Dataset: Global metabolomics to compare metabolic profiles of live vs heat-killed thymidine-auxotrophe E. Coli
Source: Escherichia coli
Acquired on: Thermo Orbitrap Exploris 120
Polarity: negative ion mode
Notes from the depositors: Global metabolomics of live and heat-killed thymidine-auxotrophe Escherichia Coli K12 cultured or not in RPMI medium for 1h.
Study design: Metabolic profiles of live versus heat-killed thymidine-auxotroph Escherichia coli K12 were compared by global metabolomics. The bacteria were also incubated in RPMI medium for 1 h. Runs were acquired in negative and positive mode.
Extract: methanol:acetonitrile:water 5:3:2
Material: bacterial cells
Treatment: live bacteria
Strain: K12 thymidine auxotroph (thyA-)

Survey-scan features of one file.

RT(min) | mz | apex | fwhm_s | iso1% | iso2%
2.96 | 75.284 | 1.2e6 | 2 | - | -
2.96 | 367.269 | 1.5e6 | 2 | - | -
2.97 | 80.917 | 1.3e6 | 5 | - | -
2.97 | 85.949 | 7.5e5 | 2 | - | -
2.97 | 773.534 | 1.8e7 | 4 | 46 | 13
2.97 | 78.919 | 1.4e6 | 26 | - | -
2.98 | 367.269 | 1.6e6 | 1 | - | -
2.98 | 681.552 | 9.3e5 | 5 | - | -
2.98 | 158.939 | 1.6e6 | 13 | - | -
3.00 | 694.270 | 6.2e6 | 9 | - | -
3.00 | 136.892 | 3.8e6 | 6 | - | -
3.00 | 367.269 | 1.7e6 | 4 | - | -
3.00 | 681.550 | 1.1e6 | 4 | - | -
3.02 | 94.925 | 9.3e5 | 17 | - | -
3.03 | 255.233 | 1.2e7 | 2 | 17 | 2
3.03 | 585.529 | 2.1e6 | 2 | 38 | 8
3.03 | 695.274 | 1.8e6 | 9 | - | -
3.03 | 351.221 | 7.6e5 | 2 | - | -
3.04 | 696.267 | 2.0e6 | 10 | - | -
3.04 | 662.477 | 3.2e6 | 14 | - | -
3.05 | 92.928 | 1.3e6 | 5 | - | -
3.05 | 116.929 | 8.9e6 | 1 | - | -
3.05 | 145.963 | 2.5e6 | 4 | - | -
3.05 | 80.917 | 1.2e6 | 3 | - | -
3.05 | 663.480 | 1.1e6 | 14 | - | -
3.07 | 80.917 | 1.4e6 | 2 | - | -
3.08 | 136.892 | 3.7e6 | 6 | - | -
3.08 | 153.869 | 9.4e5 | 46 | - | -
3.09 | 136.892 | 2.1e6 | 2 | - | -
3.09 | 367.269 | 1.3e6 | 3 | - | -
3.09 | 92.928 | 1.3e6 | 4 | - | -
3.10 | 659.466 | 2.1e6 | 4 | 41 | 10
3.11 | 80.917 | 1.1e6 | 2 | - | -
3.12 | 116.929 | 9.9e6 | 5 | - | -
3.14 | 367.269 | 1.4e6 | 3 | - | -
3.14 | 513.365 | 1.1e6 | 79 | - | -
3.14 | 75.284 | 1.8e6 | 13 | - | -
3.14 | 681.552 | 1.3e6 | 10 | - | -
3.14 | 342.178 | 1.5e6 | 50 | 7 | -
3.15 | 145.963 | 2.2e6 | 3 | - | -
3.16 | 367.268 | 1.5e6 | 6 | - | -
3.16 | 117.929 | 1.3e6 | 6 | - | -
3.16 | 116.929 | 1.0e7 | 2 | - | -
3.16 | 158.939 | 1.7e6 | 5 | - | -
3.16 | 92.928 | 1.4e6 | 4 | - | -
3.17 | 76.500 | 1.2e6 | 7 | - | -
3.18 | 773.534 | 9.1e5 | 4 | 44 | 14
3.19 | 92.928 | 1.2e6 | 2 | - | -
3.20 | 341.174 | 1.3e7 | 53 | - | -
3.20 | 343.171 | 5.3e6 | 53 | - | -
3.20 | 509.362 | 6.3e7 | 85 | 33 | 38
3.20 | 688.492 | 2.6e7 | 29 | - | -
3.20 | 690.499 | 2.3e6 | 28 | - | -
3.21 | 136.892 | 2.9e6 | 5 | - | -
3.21 | 158.939 | 1.8e6 | 4 | - | -
3.21 | 401.141 | 1.1e6 | 46 | 17 | -
3.24 | 117.929 | 1.2e6 | 2 | - | -
3.25 | 116.929 | 9.7e6 | 3 | - | -
3.25 | 145.963 | 2.1e6 | 1 | - | -
3.27 | 145.963 | 2.2e6 | 1 | - | -
3.27 | 92.928 | 1.3e6 | 4 | - | -
3.27 | 393.278 | 8.5e5 | 2 | 22 | 30
3.27 | 689.496 | 1.0e7 | 28 | - | -
3.27 | 569.329 | 4.4e6 | 79 | - | -
3.27 | 715.511 | 2.0e6 | 29 | - | -
3.27 | 75.284 | 2.0e6 | 1 | - | -
3.27 | 76.500 | 1.2e6 | 2 | - | -
3.27 | 681.544 | 1.2e6 | 6 | - | -
3.27 | 421.148 | 1.1e6 | 64 | - | -
3.28 | 653.459 | 2.6e6 | 68 | 49 | -
3.28 | 704.569 | 9.9e5 | 38 | - | -
3.28 | 681.552 | 1.5e6 | 11 | - | -
3.29 | 714.508 | 4.6e6 | 34 | - | -
3.29 | 367.269 | 1.3e6 | 8 | - | -
3.30 | 117.929 | 1.4e6 | 5 | - | -
3.31 | 92.928 | 1.6e6 | 1 | - | -
3.32 | 513.356 | 1.1e6 | 79 | - | -
3.32 | 75.284 | 2.0e6 | 4 | - | -
3.32 | 76.500 | 1.1e6 | 3 | - | -
3.32 | 78.919 | 1.2e6 | 2 | - | -
3.33 | 136.892 | 3.2e6 | 2 | - | -
3.34 | 761.534 | 9.0e6 | 4 | 43 | 12
3.36 | 136.892 | 3.0e6 | 1 | - | -
3.36 | 158.939 | 2.0e6 | 3 | - | -
3.36 | 92.928 | 1.3e6 | 2 | - | -
3.36 | 116.929 | 9.9e6 | 3 | - | -
3.37 | 78.919 | 1.2e6 | 4 | - | -
3.37 | 126.965 | 7.4e5 | 9 | - | -
3.38 | 76.499 | 9.5e5 | 2 | - | -
3.38 | 92.928 | 1.4e6 | 1 | - | -
3.38 | 367.269 | 1.1e6 | 6 | - | -
3.38 | 367.268 | 1.1e6 | 11 | - | -
3.39 | 681.550 | 1.3e6 | 4 | - | -
3.39 | 75.284 | 1.9e6 | 3 | - | -
3.41 | 158.939 | 1.9e6 | 2 | - | -
3.41 | 681.551 | 1.4e6 | 3 | - | -
3.41 | 116.929 | 1.0e7 | 2 | - | -
3.41 | 117.929 | 1.3e6 | 6 | - | -
3.41 | 94.925 | 1.2e6 | 9 | - | -
3.41 | 145.963 | 2.4e6 | 3 | - | -
3.41 | 80.917 | 1.3e6 | 2 | - | -
3.43 | 92.928 | 1.8e6 | 3 | - | -
3.43 | 158.939 | 1.8e6 | 1 | - | -
3.43 | 117.929 | 1.2e6 | 1 | - | -
3.45 | 75.284 | 1.8e6 | 2 | - | -
3.45 | 158.939 | 1.9e6 | 2 | - | -
3.46 | 681.552 | 1.3e6 | 4 | - | -
3.46 | 78.919 | 1.2e6 | 5 | - | -
3.47 | 92.928 | 2.0e6 | 2 | - | -
3.47 | 80.917 | 1.3e6 | 2 | - | -
3.49 | 116.929 | 1.1e7 | 5 | - | -
3.49 | 94.925 | 1.3e6 | 3 | - | -
3.50 | 158.939 | 1.9e6 | 3 | - | -
3.50 | 655.455 | 1.3e6 | 48 | - | -
3.50 | 145.963 | 2.3e6 | 6 | - | -
3.50 | 75.284 | 2.0e6 | 2 | - | -
3.50 | 571.325 | 1.8e6 | 67 | - | -
3.50 | 80.917 | 1.3e6 | 3 | - | -
3.50 | 649.519 | 8.9e5 | 39 | - | -
3.51 | 94.925 | 1.4e6 | 2 | - | -
3.52 | 681.551 | 1.2e6 | 1 | - | -
3.53 | 136.892 | 3.3e6 | 3 | - | -
3.53 | 158.939 | 1.8e6 | 1 | - | -
3.53 | 775.550 | 1.7e6 | 4 | 43 | 17
3.54 | 677.549 | 4.1e7 | 46 | 50 | 39
3.54 | 75.284 | 2.2e6 | 2 | - | -
3.54 | 570.331 | 1.5e6 | 68 | - | -
3.54 | 757.524 | 8.3e5 | 28 | - | -
3.54 | 75.506 | 8.3e5 | 43 | - | -
3.54 | 75.395 | 7.8e5 | 43 | - | -
3.54 | 155.866 | 7.8e5 | 26 | - | -
3.56 | 92.928 | 2.0e6 | 6 | - | -
3.56 | 75.284 | 2.0e6 | 2 | - | -
3.56 | 673.482 | 7.3e5 | 4 | 35 | -
3.58 | 681.552 | 1.4e6 | 7 | - | -
3.58 | 613.560 | 8.1e5 | 3 | 61 | -
3.58 | 319.241 | 7.7e5 | 2 | 21 | 34
3.59 | 283.264 | 6.4e6 | 3 | 20 | 2
3.59 | 755.527 | 1.6e6 | 44 | 68 | -
3.59 | 749.589 | 1.3e6 | 41 | - | -
3.59 | 367.269 | 1.0e6 | 7 | - | -
3.60 | 523.378 | 1.2e6 | 46 | - | -
3.60 | 126.965 | 7.6e5 | 13 | - | -
3.60 | 92.928 | 2.1e6 | 3 | - | -
3.60 | 75.284 | 1.9e6 | 4 | - | -
3.62 | 116.929 | 1.3e7 | 1 | - | -
3.62 | 94.925 | 1.4e6 | 5 | - | -
3.62 | 158.939 | 2.3e6 | 5 | - | -
3.63 | 145.963 | 2.2e6 | 4 | - | -
3.63 | 117.929 | 1.6e6 | 12 | - | -
3.63 | 369.258 | 2.2e6 | 82 | - | -
3.63 | 279.047 | 1.1e6 | 62 | - | -
3.64 | 158.939 | 2.5e6 | 5 | - | -
3.64 | 136.892 | 3.3e6 | 2 | - | -
3.64 | 80.917 | 1.4e6 | 3 | - | -
3.66 | 75.284 | 2.0e6 | 4 | - | -
3.66 | 681.553 | 1.3e6 | 5 | - | -
3.67 | 153.869 | 8.8e5 | 2 | - | -
3.68 | 83.025 | 9.9e5 | 1 | - | -
3.68 | 145.963 | 2.1e6 | 2 | - | -
3.68 | 78.919 | 1.2e6 | 4 | - | -
3.70 | 134.895 | 1.2e7 | 6 | - | -
3.70 | 116.929 | 2.0e7 | 6 | - | -
3.70 | 94.925 | 2.5e6 | 5 | - | -
3.70 | 130.957 | 7.6e5 | 7 | - | -
3.71 | 730.539 | 1.3e6 | 4 | 44 | -
3.71 | 114.934 | 1.1e6 | 3 | - | -
3.71 | 134.895 | 1.5e7 | 1 | - | -
3.71 | 701.594 | 2.5e6 | 9 | 54 | 11
3.71 | 117.929 | 2.2e6 | 5 | - | -
3.71 | 702.508 | 1.3e6 | 3 | 41 | 12
3.71 | 155.002 | 1.2e6 | 3 | - | -
3.71 | 568.364 | 8.7e5 | 2 | 63 | -
3.72 | 116.929 | 2.0e7 | 2 | - | -
3.72 | 275.054 | 8.9e6 | 11 | 6 | 52
3.72 | 377.086 | 4.8e6 | 2 | 14 | 33
3.72 | 746.451 | 1.8e6 | 5 | 50 | 32
3.72 | 89.024 | 7.7e5 | 5 | - | -
3.72 | 134.895 | 2.3e7 | 1 | - | -
3.72 | 136.892 | 7.1e6 | 1 | - | -
3.72 | 533.406 | 5.8e6 | 4 | 32 | 6
3.72 | 92.928 | 5.3e6 | 1 | - | -
3.72 | 94.925 | 3.3e6 | 2 | - | -
3.72 | 241.073 | 7.9e5 | 4 | - | -
3.72 | 137.892 | 7.7e5 | 3 | - | -
3.72 | 208.935 | 7.4e5 | 3 | - | -
3.73 | 389.309 | 4.5e7 | 4 | 21 | 13
3.73 | 375.294 | 9.1e6 | 4 | 21 | 8
3.73 | 519.391 | 2.2e6 | 2 | 30 | 6
3.73 | 365.219 | 2.1e6 | 3 | 13 | 8
3.73 | 305.197 | 1.9e6 | 2 | 14 | 7
3.73 | 221.121 | 1.4e6 | 3 | 10 | -
3.73 | 80.917 | 1.2e6 | 25 | - | -
3.73 | 687.579 | 9.5e5 | 4 | 43 | 13
3.73 | 126.965 | 7.8e5 | 25 | - | -
3.73 | 351.203 | 7.7e5 | 2 | - | -
3.73 | 429.213 | 7.2e5 | 2 | - | -
3.73 | 194.906 | 2.4e6 | 2 | - | -
3.74 | 268.801 | 8.4e5 | 3 | - | -
3.74 | 127.001 | 1.8e6 | 2 | - | -
3.75 | 236.916 | 2.9e6 | 1 | - | -
3.75 | 238.912 | 2.0e6 | 1 | - | -
3.75 | 318.885 | 1.7e6 | 1 | - | -
3.75 | 290.903 | 1.6e6 | 1 | - | -
3.75 | 292.900 | 9.0e5 | 1 | - | -
3.75 | 141.017 | 9.3e6 | 2 | 4 | 1
3.75 | 178.945 | 6.3e6 | 4 | - | -
3.75 | 276.875 | 3.7e6 | 8 | - | -
3.75 | 200.893 | 2.4e6 | 4 | - | -
3.75 | 132.900 | 1.5e6 | 8 | - | -
3.75 | 214.922 | 1.2e6 | 2 | - | -
3.75 | 196.901 | 7.3e5 | 2 | - | -
3.75 | 277.874 | 7.1e5 | 7 | - | -
3.76 | 134.895 | 2.9e7 | 5 | - | -
3.76 | 136.892 | 1.0e7 | 4 | - | -
3.76 | 135.895 | 3.2e6 | 9 | 6 | 33
3.76 | 118.924 | 2.6e6 | 2 | - | -
3.76 | 466.807 | 2.0e6 | 1 | 33 | 23
3.76 | 382.843 | 1.9e6 | 2 | 23 | 54
3.76 | 96.960 | 1.2e6 | 1 | - | -
3.76 | 406.841 | 9.4e5 | 1 | 25 | -
3.76 | 404.845 | 7.8e5 | 2 | 20 | -
3.77 | 239.078 | 3.5e6 | 6 | 7 | -
3.77 | 299.099 | 1.0e6 | 13 | 9 | -
3.77 | 100.968 | 8.4e5 | 2 | - | -
3.77 | 122.969 | 9.8e6 | 2 | - | -
3.77 | 145.963 | 2.0e6 | 8 | - | -
3.77 | 78.919 | 1.0e6 | 14 | - | -
3.77 | 114.936 | 7.4e5 | 9 | - | -
3.77 | 98.972 | 2.1e6 | 4 | - | -
3.77 | 360.839 | 1.2e6 | 2 | 27 | 29
3.78 | 180.941 | 1.9e6 | 5 | - | -
3.78 | 320.881 | 1.7e6 | 4 | 18 | 25
3.78 | 278.870 | 8.1e5 | 5 | - | -
3.78 | 474.793 | 9.4e5 | 2 | 29 | 79
3.80 | 238.912 | 1.6e6 | 4 | - | -
3.80 | 290.903 | 1.2e6 | 5 | - | -
3.80 | 292.900 | 8.4e5 | 5 | - | -
3.81 | 236.916 | 2.2e6 | 5 | - | -
3.81 | 176.949 | 9.7e5 | 8 | - | -
3.82 | 134.895 | 1.6e7 | 1 | - | -
3.82 | 116.929 | 4.0e6 | 1 | - | -
3.82 | 239.078 | 2.4e6 | 10 | - | -
3.86 | 96.970 | 7.5e5 | 10 | - | -
3.86 | 116.929 | 4.6e6 | 3 | - | -
3.86 | 194.906 | 3.2e6 | 7 | - | -
3.87 | 340.796 | 9.1e5 | 9 | - | -
3.87 | 134.895 | 1.3e7 | 1 | - | -
3.90 | 134.895 | 1.0e7 | 1 | - | -
3.91 | 116.929 | 4.6e6 | 4 | - | -
3.94 | 134.895 | 6.9e6 | 2 | - | -
3.95 | 141.017 | 1.7e6 | 4 | - | -
3.96 | 141.017 | 1.7e6 | 5 | - | -
3.97 | 194.906 | 3.7e6 | 12 | - | -
3.99 | 116.929 | 4.2e6 | 13 | - | -
4.03 | 78.919 | 9.0e5 | 3 | - | -
4.04 | 134.895 | 3.6e6 | 1 | - | -
4.09 | 162.893 | 7.5e5 | 4 | - | -
4.09 | 145.963 | 1.7e6 | 1 | - | -
4.09 | 141.017 | 9.4e5 | 3 | - | -
4.10 | 78.919 | 8.8e5 | 1 | - | -
4.10 | 162.893 | 7.6e5 | 2 | - | -
4.11 | 78.919 | 9.1e5 | 1 | - | -
4.12 | 145.963 | 1.7e6 | 3 | - | -
4.12 | 80.917 | 9.3e5 | 2 | - | -
4.13 | 134.895 | 2.4e6 | 1 | - | -
4.14 | 134.895 | 2.5e6 | 2 | - | -
4.14 | 80.917 | 9.7e5 | 2 | - | -
4.16 | 116.929 | 3.5e6 | 4 | - | -
4.16 | 136.892 | 7.5e5 | 2 | - | -
4.18 | 145.963 | 1.7e6 | 2 | - | -
4.18 | 80.917 | 9.1e5 | 2 | - | -
4.18 | 162.893 | 8.8e5 | 4 | - | -
4.19 | 134.895 | 1.8e6 | 1 | - | -
4.19 | 141.017 | 7.3e5 | 3 | - | -
4.20 | 78.919 | 9.0e5 | 1 | - | -
4.20 | 162.893 | 8.7e5 | 1 | - | -
4.20 | 80.917 | 9.4e5 | 2 | - | -
4.21 | 134.895 | 2.3e6 | 2 | - | -
4.24 | 116.929 | 3.3e6 | 3 | - | -
4.24 | 80.917 | 9.6e5 | 6 | - | -
4.28 | 116.929 | 3.1e6 | 2 | - | -
4.28 | 145.963 | 1.7e6 | 6 | - | -
4.29 | 162.893 | 9.0e5 | 6 | - | -
4.31 | 134.895 | 1.7e6 | 4 | - | -
4.31 | 145.963 | 1.7e6 | 2 | - | -
4.33 | 78.919 | 9.4e5 | 1 | - | -
4.34 | 116.929 | 2.8e6 | 2 | - | -
4.34 | 80.917 | 9.6e5 | 2 | - | -
4.34 | 162.893 | 9.0e5 | 3 | - | -
4.35 | 145.963 | 1.8e6 | 2 | - | -
4.36 | 80.917 | 9.8e5 | 5 | - | -
4.36 | 116.929 | 2.8e6 | 1 | - | -
4.36 | 134.895 | 1.6e6 | 2 | - | -
4.38 | 145.963 | 1.7e6 | 1 | - | -
4.39 | 145.963 | 1.7e6 | 2 | - | -
4.39 | 78.919 | 9.2e5 | 4 | - | -
4.41 | 116.929 | 2.7e6 | 4 | - | -
4.42 | 145.963 | 1.7e6 | 1 | - | -
4.43 | 134.895 | 1.5e6 | 2 | - | -
4.43 | 80.917 | 9.6e5 | 3 | - | -
4.44 | 194.906 | 2.0e6 | 10 | - | -
4.45 | 145.963 | 1.7e6 | 1 | - | -
4.45 | 78.919 | 9.0e5 | 3 | - | -
4.45 | 134.895 | 1.2e6 | 2 | - | -
4.46 | 162.893 | 8.9e5 | 1 | - | -
4.48 | 116.929 | 2.6e6 | 2 | - | -
4.49 | 162.893 | 8.8e5 | 2 | - | -
4.50 | 78.919 | 9.0e5 | 4 | - | -
4.51 | 162.893 | 8.5e5 | 1 | - | -
4.53 | 145.963 | 1.7e6 | 1 | - | -
4.54 | 134.895 | 1.1e6 | 1 | - | -
4.54 | 80.917 | 9.5e5 | 5 | - | -
4.54 | 145.963 | 1.7e6 | 1 | - | -
4.57 | 145.963 | 1.7e6 | 2 | - | -
4.57 | 78.919 | 9.4e5 | 3 | - | -
4.57 | 162.893 | 8.0e5 | 3 | - | -
4.58 | 80.917 | 9.0e5 | 2 | - | -
4.59 | 116.929 | 2.5e6 | 4 | - | -
4.61 | 145.963 | 1.7e6 | 2 | - | -
4.61 | 162.893 | 8.0e5 | 3 | - | -
4.62 | 134.895 | 1.3e6 | 3 | - | -
4.63 | 80.917 | 9.2e5 | 3 | - | -
4.65 | 116.929 | 2.4e6 | 1 | - | -
4.65 | 78.919 | 8.6e5 | 2 | - | -
4.66 | 145.963 | 1.7e6 | 2 | - | -
4.66 | 78.919 | 8.9e5 | 2 | - | -
4.68 | 134.895 | 1.5e6 | 4 | - | -
4.68 | 80.917 | 9.1e5 | 2 | - | -
4.69 | 116.929 | 2.2e6 | 2 | - | -
4.70 | 116.929 | 2.4e6 | 4 | - | -
4.70 | 162.893 | 7.5e5 | 3 | - | -
4.74 | 162.893 | 7.4e5 | 2 | - | -
4.75 | 80.917 | 9.1e5 | 4 | - | -
4.76 | 116.929 | 2.3e6 | 2 | - | -
4.78 | 78.919 | 9.0e5 | 2 | - | -
4.81 | 145.963 | 1.7e6 | 1 | - | -
4.81 | 162.893 | 7.1e5 | 4 | - | -
4.81 | 80.917 | 8.9e5 | 2 | - | -
4.81 | 78.919 | 8.6e5 | 2 | - | -
4.81 | 116.929 | 2.3e6 | 4 | - | -
4.82 | 145.963 | 1.6e6 | 1 | - | -
4.85 | 145.963 | 1.7e6 | 2 | - | -
4.87 | 145.963 | 1.7e6 | 2 | - | -
4.88 | 134.895 | 1.2e6 | 1 | - | -
4.89 | 134.895 | 1.1e6 | 4 | - | -
4.89 | 78.919 | 9.0e5 | 2 | - | -
4.91 | 145.963 | 1.7e6 | 2 | - | -
4.95 | 78.919 | 8.9e5 | 1 | - | -
4.97 | 145.963 | 1.7e6 | 3 | - | -
